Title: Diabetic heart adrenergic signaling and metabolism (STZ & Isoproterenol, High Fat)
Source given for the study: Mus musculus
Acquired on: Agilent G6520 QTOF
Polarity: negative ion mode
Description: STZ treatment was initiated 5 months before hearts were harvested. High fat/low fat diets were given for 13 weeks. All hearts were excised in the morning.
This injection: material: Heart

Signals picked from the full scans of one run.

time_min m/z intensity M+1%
17.68 249.034 6.1e2 -
17.69 515.291 7.9e2 -
17.69 249.039 7.3e2 -
17.69 711.935 7.2e2 -
17.73 959.968 1.0e3 -
17.73 364.239 9.8e2 -
17.73 176.046 8.4e2 -
17.74 263.003 9.3e2 -
17.74 477.279 7.8e2 -
17.74 958.239 6.7e2 -
17.76 448.271 7.9e2 -
17.76 260.923 7.6e2 -
17.76 197.958 6.6e2 -
17.76 431.275 5.7e2 -
17.78 991.952 6.7e2 -
17.78 517.279 6.7e2 -
17.78 330.919 5.9e2 -
17.79 335.902 7.0e2 -
17.81 257.925 1.2e3 -
17.81 255.824 8.3e2 -
17.81 418.234 6.9e2 -
17.81 197.810 5.9e2 -
17.83 491.266 9.4e2 -
17.86 477.268 9.4e2 -
17.86 444.243 5.9e2 -
17.89 327.020 8.9e2 -
17.89 406.246 5.6e2 -
17.91 138.940 6.7e2 -
17.93 156.950 8.5e2 -
17.93 352.858 7.0e2 -
17.93 409.280 6.5e2 -
17.93 440.873 6.3e2 -
17.96 711.941 8.6e2 -
17.96 309.104 7.9e2 -
17.96 475.293 6.8e2 -
17.96 693.967 6.2e2 -
17.98 938.998 1.0e3 -
17.98 959.973 8.8e2 -
17.98 491.273 8.4e2 -
17.98 260.920 8.0e2 -
17.98 141.017 5.9e2 -
17.99 465.247 7.4e2 -
17.99 505.286 6.8e2 -
17.99 257.823 6.2e2 -
17.99 470.251 5.7e2 -
18.01 501.267 9.7e2 -
18.01 673.367 6.7e2 -
18.03 335.906 7.6e2 -
18.03 278.153 6.8e2 -
18.04 290.910 9.0e2 -
18.04 346.880 7.3e2 -
18.04 445.282 6.2e2 -
18.06 270.899 1.1e3 -
18.06 515.284 8.8e2 -
18.06 513.295 6.7e2 -
18.08 176.898 1.2e3 -
18.08 274.052 8.1e2 -
18.08 219.845 8.0e2 -
18.08 490.295 7.8e2 -
18.08 958.234 7.2e2 -
18.08 448.268 6.6e2 -
18.08 532.315 6.0e2 -
18.09 249.039 5.9e2 -
18.11 270.906 1.2e3 -
18.11 339.038 6.7e2 -
18.11 499.281 6.0e2 -
18.11 211.076 5.8e2 -
18.13 338.898 6.0e2 -
18.13 404.228 5.8e2 -
18.14 396.861 8.8e2 -
18.14 475.296 7.0e2 -
18.14 335.900 7.0e2 -
18.14 215.914 6.0e2 -
18.16 476.335 1.1e3 -
18.16 176.047 7.6e2 -
18.16 637.350 5.8e2 -
18.16 197.958 5.7e2 -
18.17 465.254 7.3e2 -
18.17 321.184 6.7e2 -
18.19 462.277 9.5e2 -
18.19 211.933 7.5e2 -
18.21 257.819 7.5e2 -
18.21 432.270 6.6e2 -
18.21 591.331 6.1e2 -
18.22 275.113 6.3e2 -
18.24 263.006 1.0e3 -
18.24 513.291 6.1e2 -
18.24 253.019 5.7e2 -
18.26 291.088 1.2e3 -
18.26 347.209 7.1e2 -
18.26 339.035 6.8e2 -
18.27 174.060 7.9e2 -
18.27 490.283 7.8e2 -
18.27 351.014 6.4e2 -
18.27 515.291 6.2e2 -
18.27 261.126 5.7e2 -
18.29 290.906 9.6e2 -
18.29 477.266 7.7e2 -
18.29 138.940 7.7e2 -
18.29 198.904 6.2e2 -
18.29 250.981 5.9e2 -
18.29 582.369 5.7e2 -
18.31 444.246 6.7e2 -
18.32 365.890 9.5e2 -
18.32 673.359 7.1e2 -
18.34 491.277 7.0e2 -
18.34 309.100 6.4e2 -
18.34 177.039 6.1e2 -
18.36 263.113 1.3e3 -
18.36 216.914 8.8e2 -
18.36 635.355 7.5e2 -
18.36 505.279 6.9e2 -
18.36 490.292 6.8e2 -
18.39 314.906 8.1e2 -
18.39 465.247 6.6e2 -
18.41 116.963 1.0e3 -
18.41 290.908 1.0e3 -
18.41 275.107 8.0e2 -
18.42 346.881 6.1e2 -
18.42 1040.046 5.8e2 -
18.46 259.921 9.7e2 -
18.46 419.270 6.4e2 -
18.46 219.090 5.7e2 -
18.47 491.269 7.9e2 -
18.47 260.922 7.7e2 -
18.47 176.048 7.5e2 -
18.47 515.287 7.4e2 -
18.47 404.231 6.9e2 -
18.47 163.840 6.4e2 -
18.49 416.271 7.9e2 -
18.49 261.126 6.4e2 -
18.51 270.899 1.0e3 -
18.52 205.072 1.2e3 -
18.52 423.276 1.0e3 -
18.52 959.971 9.3e2 -
18.52 233.103 8.2e2 -
18.52 459.306 8.2e2 -
18.52 350.862 5.8e2 -
18.54 446.242 6.4e2 -
18.54 448.273 6.2e2 -
18.57 116.930 1.0e3 -
18.57 203.090 7.7e2 -
18.57 475.299 7.1e2 -
18.57 306.077 6.4e2 -
18.59 283.265 8.8e2 -
18.59 530.322 8.8e2 52
18.59 255.822 7.8e2 -
18.59 120.039 7.4e2 -
18.59 219.847 7.1e2 -
18.59 504.305 6.8e2 -
18.59 442.869 6.0e2 -
18.61 257.925 1.2e3 -
18.61 635.361 9.3e2 -
18.61 450.312 9.1e2 -
18.62 176.048 1.0e3 -
18.62 189.076 7.9e2 -
18.64 488.287 1.1e3 -
18.64 174.057 8.5e2 -
18.64 318.884 7.7e2 -
18.64 693.974 7.2e2 -
18.64 59.015 6.8e2 -
18.66 161.047 8.3e2 -
18.67 176.899 9.6e2 -
18.67 352.858 8.8e2 -
18.67 330.922 8.2e2 -
18.67 274.055 6.8e2 -
18.67 691.978 5.9e2 -
18.69 370.869 9.8e2 -
18.69 335.904 8.3e2 -
18.69 459.309 6.9e2 -
18.69 215.912 6.3e2 -
18.69 249.037 6.0e2 -
18.71 435.284 1.1e3 -
18.71 145.051 1.0e3 -
18.71 637.350 5.8e2 -
18.72 177.041 8.8e2 -
18.72 147.031 7.8e2 -
18.72 513.299 5.6e2 -
18.74 299.818 9.1e2 -
18.74 314.910 7.1e2 -
18.74 152.987 6.6e2 -
18.76 263.007 1.1e3 -
18.76 337.900 8.4e2 -
18.77 294.890 1.2e3 -
18.77 235.922 8.1e2 -
18.77 515.290 6.9e2 -
18.77 162.841 5.8e2 -
18.77 195.033 5.7e2 -
18.79 247.045 1.2e3 -
18.79 346.881 6.4e2 -
18.82 503.283 1.1e3 -
18.84 293.905 9.9e2 -
18.84 477.276 8.9e2 -
18.85 490.313 7.6e2 -
18.87 116.975 9.9e2 -
18.87 176.060 9.4e2 -
18.87 335.920 7.1e2 -
18.87 513.307 7.0e2 -
18.87 530.332 6.6e2 -
18.89 503.291 1.2e3 -
